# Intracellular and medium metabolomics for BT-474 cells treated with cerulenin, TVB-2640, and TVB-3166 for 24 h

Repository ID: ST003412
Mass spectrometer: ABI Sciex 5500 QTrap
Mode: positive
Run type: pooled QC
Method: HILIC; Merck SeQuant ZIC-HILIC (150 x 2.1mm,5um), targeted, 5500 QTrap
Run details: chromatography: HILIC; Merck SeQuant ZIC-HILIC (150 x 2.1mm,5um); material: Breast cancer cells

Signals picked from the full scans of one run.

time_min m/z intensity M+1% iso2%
3.59 456.800 3.2e2 - -
3.64 86.096 7.7e3 - -
4.22 456.800 1.5e4 - -
4.37 69.070 7.4e6 - -
4.40 86.096 7.9e6 - -
5.95 122.027 1.0e6 - -
6.36 90.055 9.2e5 - -
6.91 76.039 7.7e5 - -
7.25 122.027 9.5e5 - -
10.01 60.080 3.8e6 - -
